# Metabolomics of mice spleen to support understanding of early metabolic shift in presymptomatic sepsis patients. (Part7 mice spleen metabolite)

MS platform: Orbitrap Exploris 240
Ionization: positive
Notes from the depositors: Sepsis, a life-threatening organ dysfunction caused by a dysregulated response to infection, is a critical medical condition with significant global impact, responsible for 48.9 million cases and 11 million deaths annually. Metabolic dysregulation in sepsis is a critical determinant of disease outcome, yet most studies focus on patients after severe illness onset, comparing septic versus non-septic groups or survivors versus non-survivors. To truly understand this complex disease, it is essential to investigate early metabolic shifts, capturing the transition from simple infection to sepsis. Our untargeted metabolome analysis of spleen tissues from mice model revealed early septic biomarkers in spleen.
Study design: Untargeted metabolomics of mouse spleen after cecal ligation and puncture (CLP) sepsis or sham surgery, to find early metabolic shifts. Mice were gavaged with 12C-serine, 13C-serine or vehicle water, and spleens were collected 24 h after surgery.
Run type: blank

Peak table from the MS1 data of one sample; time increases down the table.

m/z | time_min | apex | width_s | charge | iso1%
323.916 | 13.20 | 8.3e4 | 8 | - | -
701.408 | 13.20 | 7.6e4 | 5 | - | -
359.243 | 13.20 | 7.2e4 | 34 | - | -
177.112 | 13.20 | 6.3e4 | 7 | - | -
287.269 | 13.21 | 6.6e4 | 18 | - | -
112.039 | 13.21 | 5.9e4 | 30 | - | -
237.148 | 13.21 | 5.5e4 | 11 | - | -
192.008 | 13.21 | 5.1e4 | 7 | - | -
153.127 | 13.22 | 7.1e4 | 5 | - | -
512.416 | 13.22 | 7.1e4 | 19 | - | -
609.881 | 13.22 | 6.7e4 | 11 | - | -
555.354 | 13.22 | 5.7e4 | 7 | - | -
380.337 | 13.23 | 8.1e4 | 18 | - | -
565.855 | 13.23 | 7.9e4 | 26 | - | -
196.126 | 13.23 | 6.8e4 | 22 | - | -
106.086 | 13.23 | 5.9e4 | 5 | - | -
664.662 | 13.23 | 5.8e4 | 7 | - | -
408.368 | 13.25 | 1.1e5 | 9 | - | -
355.288 | 13.25 | 4.7e4 | 5 | - | -
85.101 | 13.26 | 7.4e4 | 8 | - | -
551.345 | 13.26 | 6.4e4 | 7 | - | -
270.279 | 13.26 | 6.3e4 | 6 | - | -
584.473 | 13.27 | 2.6e5 | 10 | 1 | 34
244.227 | 13.27 | 6.1e4 | 8 | - | -
402.358 | 13.27 | 5.2e4 | 9 | - | -
579.361 | 13.28 | 8.3e4 | 42 | - | -
213.185 | 13.28 | 7.0e4 | 32 | - | -
587.868 | 13.28 | 6.7e4 | 11 | - | -
135.969 | 13.28 | 6.4e4 | 11 | - | -
328.012 | 13.28 | 5.5e4 | 6 | - | -
744.453 | 13.28 | 4.6e4 | 7 | - | -
469.296 | 13.29 | 6.2e4 | 10 | - | -
719.703 | 13.29 | 6.1e4 | 15 | - | -
181.987 | 13.29 | 5.9e4 | 4 | - | -
119.086 | 13.29 | 5.8e4 | 17 | - | -
88.039 | 13.29 | 5.7e4 | 5 | - | -
104.071 | 13.29 | 5.2e4 | 4 | - | -
181.086 | 13.29 | 4.9e4 | 5 | - | -
467.301 | 13.30 | 5.8e4 | 8 | - | -
540.447 | 13.31 | 3.0e5 | 11 | 1 | 32
185.154 | 13.31 | 6.0e4 | 5 | - | -
313.177 | 13.31 | 6.0e4 | 9 | - | -
158.962 | 13.31 | 5.9e4 | 9 | - | -
532.710 | 13.31 | 5.7e4 | 7 | - | -
609.381 | 13.32 | 9.9e4 | 24 | - | -
193.970 | 13.32 | 8.6e4 | 134 | - | -
253.143 | 13.32 | 7.9e4 | 95 | - | -
175.036 | 13.32 | 5.5e4 | 5 | - | -
121.954 | 13.32 | 5.4e4 | 9 | - | -
656.494 | 13.33 | 7.9e4 | 9 | - | -
184.133 | 13.33 | 6.2e4 | 8 | - | -
152.969 | 13.33 | 5.9e4 | 10 | - | -
114.055 | 13.33 | 5.9e4 | 15 | - | -
497.424 | 13.34 | 9.4e4 | 9 | - | -
434.852 | 13.34 | 7.6e4 | 7 | - | -
190.988 | 13.34 | 7.5e4 | 25 | - | -
272.258 | 13.36 | 7.8e4 | 62 | - | -
174.992 | 13.36 | 5.3e4 | 3 | - | -
612.468 | 13.37 | 9.1e4 | 7 | - | -
319.284 | 13.37 | 7.6e4 | 8 | - | -
225.185 | 13.37 | 6.9e4 | 12 | - | -
440.869 | 13.37 | 6.2e4 | 5 | - | -
156.102 | 13.37 | 6.0e4 | 4 | - | -
549.507 | 13.37 | 5.6e4 | 9 | - | -
88.039 | 13.37 | 5.5e4 | 7 | - | -
237.221 | 13.38 | 7.1e4 | 19 | - | -
96.044 | 13.38 | 6.3e4 | 32 | - | -
184.144 | 13.38 | 6.3e4 | 6 | - | -
160.982 | 13.38 | 4.9e4 | 5 | - | -
631.393 | 13.39 | 7.9e4 | 26 | - | -
89.964 | 13.39 | 7.9e4 | 30 | - | -
67.054 | 13.39 | 6.9e4 | 41 | - | -
106.086 | 13.40 | 5.9e4 | 5 | - | -
237.148 | 13.40 | 5.6e4 | 5 | - | -
496.421 | 13.41 | 3.0e5 | 11 | - | -
88.022 | 13.41 | 7.9e4 | 85 | - | -
573.358 | 13.41 | 6.7e4 | 9 | - | -
336.326 | 13.41 | 6.2e4 | 11 | - | -
244.227 | 13.41 | 5.9e4 | 12 | - | -
114.066 | 13.41 | 5.7e4 | 7 | - | -
132.102 | 13.41 | 4.6e4 | 3 | - | -
135.102 | 13.42 | 6.6e4 | 43 | - | -
197.117 | 13.42 | 6.2e4 | 9 | - | -
522.597 | 13.42 | 6.0e4 | 19 | - | -
453.398 | 13.43 | 8.5e4 | 8 | - | -
119.085 | 13.43 | 7.1e4 | 15 | - | -
199.133 | 13.43 | 6.3e4 | 25 | - | -
691.350 | 13.43 | 6.1e4 | 6 | - | -
282.204 | 13.43 | 5.8e4 | 23 | - | -
637.468 | 13.43 | 5.4e4 | 13 | - | -
503.799 | 13.44 | 7.5e4 | 84 | - | -
257.248 | 13.44 | 5.8e4 | 9 | - | -
397.271 | 13.44 | 5.7e4 | 7 | - | -
93.070 | 13.44 | 5.1e4 | 11 | - | -
408.368 | 13.45 | 1.0e5 | 12 | - | -
103.075 | 13.45 | 8.3e4 | 30 | - | -
716.437 | 13.45 | 6.6e4 | 9 | - | -
701.410 | 13.45 | 6.5e4 | 8 | - | -
551.345 | 13.45 | 5.5e4 | 4 | - | -
141.001 | 13.45 | 4.7e4 | 5 | - | -
